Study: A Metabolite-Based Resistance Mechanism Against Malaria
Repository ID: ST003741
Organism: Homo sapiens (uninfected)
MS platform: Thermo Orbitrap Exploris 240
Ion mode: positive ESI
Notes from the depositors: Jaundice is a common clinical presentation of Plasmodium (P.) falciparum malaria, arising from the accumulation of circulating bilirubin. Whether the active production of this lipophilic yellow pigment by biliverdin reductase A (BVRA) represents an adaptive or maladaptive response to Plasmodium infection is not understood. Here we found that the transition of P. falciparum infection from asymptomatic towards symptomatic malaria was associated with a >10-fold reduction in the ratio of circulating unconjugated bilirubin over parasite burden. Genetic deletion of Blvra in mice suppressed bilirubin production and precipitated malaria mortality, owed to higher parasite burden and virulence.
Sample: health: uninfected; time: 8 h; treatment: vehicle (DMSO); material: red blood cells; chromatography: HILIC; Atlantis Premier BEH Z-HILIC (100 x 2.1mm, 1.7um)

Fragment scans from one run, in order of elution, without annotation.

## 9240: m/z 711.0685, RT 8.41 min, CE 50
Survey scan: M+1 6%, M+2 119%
92.1072, 100; 84.7535, 90; 76.7438, 82; 466.3734, 73; 77.2610, 70

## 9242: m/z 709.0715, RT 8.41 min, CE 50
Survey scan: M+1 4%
379.2588, 100; 94.1507, 93; 252.8197, 89; 93.4596, 87

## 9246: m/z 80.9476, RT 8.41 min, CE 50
80.9477, 100; 40.5740, 3; 64.5326, 3

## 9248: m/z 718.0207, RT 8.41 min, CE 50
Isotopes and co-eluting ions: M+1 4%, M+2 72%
194.9391, 100; 211.9179, 90; 186.1817, 86

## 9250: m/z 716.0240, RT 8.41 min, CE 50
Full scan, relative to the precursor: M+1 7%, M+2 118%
84.2870, 100; 95.0021, 93; 142.9304, 91; 139.4097, 87

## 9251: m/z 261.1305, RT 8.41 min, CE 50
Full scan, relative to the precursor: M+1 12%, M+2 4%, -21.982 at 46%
261.1310, 100; 87.1768, 15

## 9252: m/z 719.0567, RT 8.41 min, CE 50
264.1606, 100; 240.7798, 89; 642.2429, 85; 94.0064, 84

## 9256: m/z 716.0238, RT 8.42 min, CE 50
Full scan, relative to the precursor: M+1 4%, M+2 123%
518.5150, 100; 119.0684, 89; 133.1554, 85; 154.0058, 80

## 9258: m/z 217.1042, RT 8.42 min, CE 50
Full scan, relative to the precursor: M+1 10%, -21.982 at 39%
80.9477, 100; 217.1049, 72; 90.9765, 20; 206.0934, 13; 53.9086, 11

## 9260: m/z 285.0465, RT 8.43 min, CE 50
85.0768, 100; 69.5992, 96; 52.3803, 93; 60.8165, 92; 53.4864, 90; 70.9252, 90; 195.2943, 86

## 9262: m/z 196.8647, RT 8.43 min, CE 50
80.9478, 100; 61.2793, 6; 62.1343, 6; 83.4501, 6

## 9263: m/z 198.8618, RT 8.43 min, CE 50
80.9477, 100; 82.9446, 60; 74.0963, 23; 98.9224, 11; 125.8548, 10; 65.9049, 9

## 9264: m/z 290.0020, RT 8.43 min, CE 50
60.2353, 100; 54.3050, 90; 197.1593, 89; 232.2462, 89; 101.6514, 87

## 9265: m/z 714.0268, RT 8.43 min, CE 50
479.9626, 100; 576.5724, 92; 82.4224, 89

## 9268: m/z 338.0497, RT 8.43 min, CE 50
130.3520, 100; 84.5129, 93; 61.0495, 86; 53.1490, 84

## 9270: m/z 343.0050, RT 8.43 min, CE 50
195.7266, 100; 53.9957, 92; 103.5132, 87; 65.8057, 82; 89.4616, 81; 76.4048, 80

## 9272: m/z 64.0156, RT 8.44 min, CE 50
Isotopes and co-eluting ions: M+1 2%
64.0157, 100; 41.5379, 9; 50.0905, 8; 49.2980, 7

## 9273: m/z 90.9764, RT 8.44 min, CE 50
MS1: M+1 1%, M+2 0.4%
90.9767, 100; 46.8529, 23; 79.1563, 23; 84.5889, 22

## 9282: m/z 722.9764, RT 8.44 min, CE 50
80.9478, 100; 208.8534, 39; 560.0565, 36; 412.7905, 32

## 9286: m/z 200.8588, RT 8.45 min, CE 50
82.9449, 100; 80.9479, 43; 76.1237, 13; 46.2338, 13; 104.5307, 12; 88.5456, 12; 100.4579, 12

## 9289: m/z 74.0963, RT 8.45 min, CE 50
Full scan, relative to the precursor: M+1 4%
74.0964, 100; 46.0651, 10

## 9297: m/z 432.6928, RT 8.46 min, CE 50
80.9477, 100; 82.9449, 34; 198.8632, 7; 328.6056, 6; 174.3051, 5; 59.5306, 5; 129.7710, 5; 143.6280, 5; 60.2094, 5

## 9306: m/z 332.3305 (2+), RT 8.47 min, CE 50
332.3308, 100; 91.0541, 100; 240.2682, 27; 80.9477, 14

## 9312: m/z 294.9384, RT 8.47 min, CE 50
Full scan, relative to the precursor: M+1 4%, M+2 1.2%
90.9765, 100; 158.9641, 21

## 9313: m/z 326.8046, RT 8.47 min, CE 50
80.9479, 100; 82.9448, 84; 193.0212, 14

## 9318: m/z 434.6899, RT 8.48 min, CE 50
185.5656, 100; 425.1723, 88; 63.3162, 86

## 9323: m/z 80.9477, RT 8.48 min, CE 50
80.9477, 100; 80.9679, 1

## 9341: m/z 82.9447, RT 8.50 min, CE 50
82.9448, 100; 42.0338, 30; 42.3035, 1

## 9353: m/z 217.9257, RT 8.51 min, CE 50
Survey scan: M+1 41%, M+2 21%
80.9477, 100; 90.9766, 12; 121.1790, 7; 61.9813, 7; 55.4007, 7; 137.7493, 6

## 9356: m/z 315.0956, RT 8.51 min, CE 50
72.0640, 100; 66.2078, 89

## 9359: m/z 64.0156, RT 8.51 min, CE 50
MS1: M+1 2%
64.0157, 100; 53.3731, 11; 44.0700, 11; 62.0939, 11; 44.5530, 11; 40.6433, 10; 42.2253, 10

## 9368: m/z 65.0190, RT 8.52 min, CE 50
51.9831, 100

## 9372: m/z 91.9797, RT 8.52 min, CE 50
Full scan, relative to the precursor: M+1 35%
72.2999, 100; 78.0224, 96

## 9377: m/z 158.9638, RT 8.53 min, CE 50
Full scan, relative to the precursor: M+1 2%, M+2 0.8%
90.9765, 100

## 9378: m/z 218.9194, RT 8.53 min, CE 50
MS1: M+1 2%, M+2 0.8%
82.9448, 100; 90.9765, 20

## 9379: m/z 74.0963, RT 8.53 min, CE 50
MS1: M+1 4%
74.0964, 100; 46.0650, 12

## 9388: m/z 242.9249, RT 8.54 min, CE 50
52.3134, 100; 77.1730, 92

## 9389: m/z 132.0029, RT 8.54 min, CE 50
86.0963, 100; 69.0700, 9; 44.0495, 7; 90.9762, 6

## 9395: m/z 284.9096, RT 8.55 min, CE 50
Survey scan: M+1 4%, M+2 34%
80.9477, 100; 90.9766, 30; 245.3342, 6; 74.7325, 5; 56.4457, 5; 155.0158, 5; 97.3808, 5; 56.8875, 5

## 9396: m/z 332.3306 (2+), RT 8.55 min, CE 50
91.0541, 100; 332.3307, 86; 240.2682, 33

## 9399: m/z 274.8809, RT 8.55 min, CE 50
80.9479, 100; 60.9083, 19

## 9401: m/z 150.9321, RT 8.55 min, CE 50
82.9449, 100; 45.0336, 37

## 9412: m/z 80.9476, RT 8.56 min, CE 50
80.9477, 100; 45.9513, 3

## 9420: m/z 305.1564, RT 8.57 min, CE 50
91.0540, 100; 305.1581, 59; 58.0651, 49; 92.0578, 44; 213.2396, 15

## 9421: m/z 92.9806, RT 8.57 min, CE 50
54.4768, 100; 57.5327, 88; 84.5497, 86; 63.2141, 85; 75.7201, 84

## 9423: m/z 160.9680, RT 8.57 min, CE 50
54.3662, 100; 41.2451, 95; 151.3346, 91; 103.2310, 91

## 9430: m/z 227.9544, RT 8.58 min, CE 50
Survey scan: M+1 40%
90.9764, 100; 91.9799, 41; 55.0870, 6

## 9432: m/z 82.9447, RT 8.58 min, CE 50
42.0338, 100; 82.9449, 38; 61.6681, 5; 45.4489, 4

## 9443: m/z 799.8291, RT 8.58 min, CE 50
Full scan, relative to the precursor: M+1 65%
329.6903, 100; 139.2100, 99; 133.7514, 96; 272.1756, 95; 583.7924, 94; 94.4013, 94; 134.2564, 93; 199.4694, 92

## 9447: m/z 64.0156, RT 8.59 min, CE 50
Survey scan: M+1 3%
64.0157, 100; 55.4533, 12

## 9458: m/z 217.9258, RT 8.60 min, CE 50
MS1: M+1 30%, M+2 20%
80.9480, 100; 94.6055, 53; 75.9416, 53; 86.3097, 51; 49.2856, 51; 108.7712, 50; 53.0092, 44

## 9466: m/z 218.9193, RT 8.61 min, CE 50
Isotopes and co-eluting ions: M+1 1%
82.9449, 100; 90.9769, 9; 50.6917, 5; 60.8050, 5; 191.6389, 5; 153.6032, 5

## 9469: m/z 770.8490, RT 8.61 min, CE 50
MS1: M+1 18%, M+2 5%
226.9517, 100; 90.9766, 87; 158.9645, 45; 362.9254, 12; 466.2864, 12; 393.2604, 11; 635.4154, 11; 250.2624, 10

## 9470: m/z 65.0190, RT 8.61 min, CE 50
42.9830, 100

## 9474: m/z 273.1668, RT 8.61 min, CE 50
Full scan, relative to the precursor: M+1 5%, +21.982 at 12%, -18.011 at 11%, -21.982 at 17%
273.1681, 100; 83.9253, 37; 246.2681, 36; 54.9150, 33

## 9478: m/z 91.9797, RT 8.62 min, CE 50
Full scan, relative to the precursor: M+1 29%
89.4341, 100; 43.0191, 86

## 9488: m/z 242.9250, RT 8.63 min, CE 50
106.9509, 100; 236.7361, 89; 54.5252, 78; 54.8195, 77; 101.5433, 76; 176.4436, 73; 101.7303, 72

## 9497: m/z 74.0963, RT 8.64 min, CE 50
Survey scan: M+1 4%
74.0963, 100; 46.0650, 11

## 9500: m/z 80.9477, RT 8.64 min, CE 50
80.9476, 100; 71.6653, 20

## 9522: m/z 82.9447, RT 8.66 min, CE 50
42.0338, 100

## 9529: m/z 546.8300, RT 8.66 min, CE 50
80.9479, 100; 407.0955, 47; 90.5251, 43; 290.4079, 42; 119.6701, 37

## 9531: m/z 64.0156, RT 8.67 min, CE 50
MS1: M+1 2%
64.0159, 100; 53.2069, 34; 61.5482, 31; 40.4133, 30

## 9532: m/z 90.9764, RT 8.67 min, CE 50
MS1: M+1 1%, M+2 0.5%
90.9772, 100; 43.9770, 65; 69.6346, 61; 40.2604, 59; 76.4828, 58; 75.0570, 55
